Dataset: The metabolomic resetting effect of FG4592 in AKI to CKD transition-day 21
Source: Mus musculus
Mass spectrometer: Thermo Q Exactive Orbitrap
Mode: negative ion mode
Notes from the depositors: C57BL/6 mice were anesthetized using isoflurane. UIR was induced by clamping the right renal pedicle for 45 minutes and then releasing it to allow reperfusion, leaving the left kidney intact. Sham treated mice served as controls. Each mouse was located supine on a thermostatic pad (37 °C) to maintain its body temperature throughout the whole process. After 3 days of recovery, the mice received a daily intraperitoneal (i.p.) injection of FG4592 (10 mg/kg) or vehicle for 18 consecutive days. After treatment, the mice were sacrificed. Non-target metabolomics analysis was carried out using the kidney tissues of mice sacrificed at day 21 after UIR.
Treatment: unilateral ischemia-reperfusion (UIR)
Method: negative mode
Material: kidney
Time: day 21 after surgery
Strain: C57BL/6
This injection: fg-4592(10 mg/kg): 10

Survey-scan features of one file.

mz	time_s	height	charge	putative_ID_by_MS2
96.959	72	1.5e7	-
194.927	72	9.0e6	-
115.002	72	3.6e6	1
322.078	72	1.1e6	-
259.023	74	3.9e6	-
296.969	74	3.3e6	-
177.039	74	6.9e5	-
199.000	75	9.4e6	-	C4H8O7P-
300.049	75	2.1e6	-
229.011	75	1.9e6	-
171.005	75	1.4e6	-
96.968	77	6.5e7	-
176.935	77	2.7e7	-
110.984	77	5.5e6	-
196.894	77	3.0e6	-
402.011	77	2.2e6	-
132.029	78	4.3e7	1
300.040	78	5.7e6	1
237.988	78	5.1e6	-
241.059	78	4.2e6	-	C6H14N2O6P-
250.057	78	1.6e6	-
289.116	78	1.2e6	-
238.039	78	8.3e5	-
444.021	78	8.1e5	-
146.045	80	1.1e8	1	C5H8NO4-
193.035	80	2.2e7	1
140.010	80	1.2e7	-
228.064	80	6.7e6	1
89.023	80	2.5e6	-
302.065	80	1.6e6	-
294.084	80	1.4e6	-
248.077	80	1.3e6	-	C9H14NO7-
399.096	80	1.3e6	-
323.078	80	1.2e6	-
148.006	80	1.2e6	-
160.060	80	1.1e6	-
102.054	80	1.1e6	-
395.064	80	9.8e5	-
413.074	80	9.5e5	-
176.055	80	8.6e5	-	C6H10NO5-
113.023	80	7.7e5	-
264.073	80	7.6e5	-
218.066	80	7.3e5	-	C8H12NO6-
387.079	80	6.6e5	-
295.007	81	1.5e8	1	C8H11N2O6S2-
165.039	81	5.9e7	1
195.050	81	4.7e7	1
134.893	81	1.6e7	-
191.019	81	1.4e7	1
135.029	81	8.6e6	-
147.029	81	8.4e6	1
168.042	81	7.9e6	-
129.018	81	6.9e6	-
209.030	81	4.6e6	1
308.099	81	4.4e6	1
324.094	81	2.4e6	-	C11H18NO10-
179.978	81	2.3e6	-	C4H6NO3S2-
87.007	81	2.3e6	-
369.085	81	1.9e6	-
135.893	81	1.9e6	-
163.024	81	1.8e6	-
114.018	81	1.5e6	-
260.024	81	1.3e6	1
387.118	81	1.0e6	-	C12H24N2O10P-
253.056	81	9.7e5	-
253.050	81	9.2e5	-
132.945	81	8.5e5	-
175.024	81	8.2e5	-
278.088	81	8.1e5	-	C10H16NO8-
111.007	81	7.8e5	-
137.890	81	6.4e5	-
119.033	83	1.3e7	1	C4H7O4-
245.043	83	1.6e6	-
122.974	83	9.3e5	-
216.981	83	7.3e5	-
145.013	83	6.8e5	-
89.023	84	7.3e7	1
152.995	84	1.8e6	-
267.012	84	1.5e6	-	C7H11N2O5S2-
356.099	84	1.0e6	-	C15H18NO9-
225.061	86	3.9e7	1
104.034	86	1.1e7	1
325.017	86	8.4e6	-
185.021	86	5.5e6	-	C4H10O6P-
129.018	86	5.2e6	-
131.045	86	5.2e6	-
226.039	86	4.7e6	-
215.032	86	3.5e6	-
269.088	86	2.1e6	-
284.099	86	1.7e6	-
131.033	86	1.7e6	-
214.048	86	1.5e6	-
140.985	86	1.3e6	-
426.023	86	1.1e6	-
217.029	86	1.0e6	-
124.006	87	1.7e8	-
128.034	87	2.3e7	1
145.061	87	1.4e7	1
286.061	87	1.3e7	1	C8H16NO8S-
126.002	87	7.8e6	-
152.001	87	3.2e6	-	C3H6NO4S-
196.028	87	2.1e6	-
166.017	87	8.5e5	-
117.018	87	8.4e5	-
236.077	87	7.1e5	-
118.049	88	1.6e7	1	C4H8NO3-
191.994	88	8.6e6	-
186.038	88	5.1e6	-
213.049	88	3.1e6	-
196.022	88	2.9e6	-
103.039	88	2.4e6	-	C4H7O3-
256.050	88	1.6e6	-
172.022	88	1.2e6	-	C4H7NNaO5-
207.968	88	1.1e6	-
130.050	88	1.1e6	-
302.101	88	8.9e5	-
88.039	88	7.5e5	-
127.050	88	7.1e5	-
179.055	90	1.4e7	1
316.948	90	2.3e6	-
161.044	90	2.3e6	1
181.071	90	1.7e6	1
145.097	90	1.6e6	1
157.011	90	8.8e5	-
143.034	90	8.5e5	-
384.936	90	7.8e5	-
202.012	90	7.2e5	-
112.984	91	3.6e7	1
264.935	91	6.3e6	1
248.960	91	5.8e6	1
180.972	91	5.1e6	-
280.909	91	4.5e6	-
348.896	91	4.2e6	-
332.922	91	4.1e6	-
196.946	91	3.5e6	-
416.884	91	2.7e6	-
101.023	91	2.2e6	-
432.858	91	2.2e6	-
500.845	91	1.8e6	-
367.105	91	1.7e6	-
400.910	91	1.5e6	-
516.819	91	1.3e6	-
213.085	91	9.4e5	1
468.897	91	9.3e5	-
128.958	93	1.8e7	1
364.870	93	2.5e6	-
296.883	93	1.5e6	-
212.920	93	1.1e6	-
448.832	93	9.5e5	-
380.844	93	7.9e5	-
320.901	93	6.5e5	-
198.049	94	3.1e6	-
241.092	94	1.2e6	1
266.088	94	9.9e5	-
257.066	94	7.0e5	-
154.061	96	1.5e7	1
130.061	96	3.1e6	-
219.068	96	2.7e6	-
88.039	96	1.9e6	-
157.035	96	1.8e6	-	Allantoin, C4H6N4O3 [M-H]-
101.023	96	1.2e6	-
149.044	96	1.2e6	-
195.050	96	1.2e6	-
160.060	96	7.4e5	-
277.074	97	7.2e6	1
173.103	97	6.3e6	1	C6H13N4O2-
247.063	97	6.0e6	-
130.050	97	3.9e6	-
307.084	97	2.3e6	1
276.077	97	1.9e6	-
114.055	97	1.7e6	-
217.052	97	1.6e6	-
246.067	97	1.5e6	-
131.081	97	1.2e6	1	C5H11N2O2-
89.023	99	7.4e6	-
369.098	99	5.0e6	1
199.037	99	8.4e5	-	C5H12O6P-
148.006	100	3.2e7	1
120.011	100	1.2e6	-
173.092	103	1.1e6	-
371.113	103	6.6e5	1
194.103	105	5.2e6	1
125.016	105	2.3e6	-
168.077	105	1.3e6	-
228.081	105	1.1e6	1
346.056	106	1.0e6	-	C10H13N5O7P-
130.050	106	9.6e5	-
154.061	106	8.3e5	-
116.070	107	4.0e6	1
193.035	107	1.3e6	1	C6H9O7-
239.071	107	6.8e5	-
238.039	108	1.8e6	1
190.071	108	8.0e5	-	C7H12NO5-
132.011	110	2.7e6	1
165.039	112	2.5e6	1	C5H9O6-
89.023	114	4.8e6	-
112.984	116	9.5e5	-
134.893	116	8.3e5	-
201.135	119	1.1e6	1	C8H17N4O2-
242.997	120	1.1e6	1	C9H7O6S-
